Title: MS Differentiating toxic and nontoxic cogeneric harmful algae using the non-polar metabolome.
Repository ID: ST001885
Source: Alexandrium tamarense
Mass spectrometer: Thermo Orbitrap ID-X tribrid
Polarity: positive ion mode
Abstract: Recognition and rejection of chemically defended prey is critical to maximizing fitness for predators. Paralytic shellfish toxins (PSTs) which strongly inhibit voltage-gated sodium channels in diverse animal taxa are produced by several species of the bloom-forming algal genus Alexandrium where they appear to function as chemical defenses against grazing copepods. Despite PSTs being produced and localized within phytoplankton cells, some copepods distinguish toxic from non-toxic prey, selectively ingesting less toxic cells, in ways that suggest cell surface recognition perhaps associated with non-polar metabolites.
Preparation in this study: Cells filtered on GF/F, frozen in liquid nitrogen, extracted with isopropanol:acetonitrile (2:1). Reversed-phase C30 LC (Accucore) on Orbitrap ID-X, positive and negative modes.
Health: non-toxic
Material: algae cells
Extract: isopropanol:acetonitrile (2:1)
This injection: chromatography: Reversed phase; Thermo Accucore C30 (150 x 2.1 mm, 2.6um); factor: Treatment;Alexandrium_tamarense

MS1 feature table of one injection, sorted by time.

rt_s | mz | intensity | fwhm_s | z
443 | 1066.786 | 2.4e6 | 3 | 1
443 | 942.755 | 1.6e6 | 3 | 1
443 | 1510.153 | 9.9e5 | 3 | 1
443 | 1473.184 | 9.4e5 | 2 | 1
443 | 819.648 | 7.9e5 | 3 | 1
443 | 771.669 | 7.3e5 | 3 | -
443 | 882.776 | 6.0e5 | 3 | 1
443 | 845.742 | 4.6e5 | 3 | -
443 | 448.327 | 4.4e5 | 3 | -
443 | 1635.351 | 4.0e5 | 3 | 1
443 | 1447.168 | 3.9e5 | 3 | 1
443 | 800.677 | 7.1e5 | 6 | -
443 | 898.786 | 6.4e5 | 5 | -
443 | 844.739 | 5.2e5 | 3 | -
444 | 885.774 | 9.1e5 | 4 | 1
444 | 862.750 | 7.8e5 | 7 | 1
444 | 1616.306 | 5.9e5 | 2 | -
444 | 971.710 | 5.4e5 | 9 | 1
444 | 978.754 | 1.8e6 | 3 | 1
444 | 1537.172 | 8.3e5 | 3 | 1
444 | 1666.321 | 5.8e5 | 2 | 1
444 | 1644.124 | 5.5e5 | 4 | 1
444 | 748.661 | 5.4e5 | 3 | -
444 | 1611.351 | 5.3e5 | 3 | 1
444 | 882.755 | 5.0e5 | 4 | -
444 | 1693.339 | 4.7e5 | 2 | -
444 | 861.637 | 4.6e5 | 4 | -
444 | 550.417 | 4.2e5 | 3 | -
445 | 1042.786 | 3.3e6 | 4 | 1
445 | 948.801 | 2.9e6 | 3 | -
445 | 1718.352 | 1.3e6 | 3 | 1
445 | 911.653 | 9.7e5 | 4 | 1
445 | 868.722 | 9.5e5 | 4 | -
445 | 1661.366 | 8.7e5 | 3 | 1
445 | 1687.381 | 8.3e5 | 3 | 1
445 | 931.750 | 8.0e5 | 4 | 1
445 | 963.666 | 6.5e5 | 4 | 1
445 | 1742.353 | 5.9e5 | 5 | -
445 | 881.735 | 4.8e5 | 4 | -
445 | 904.739 | 4.5e5 | 3 | -
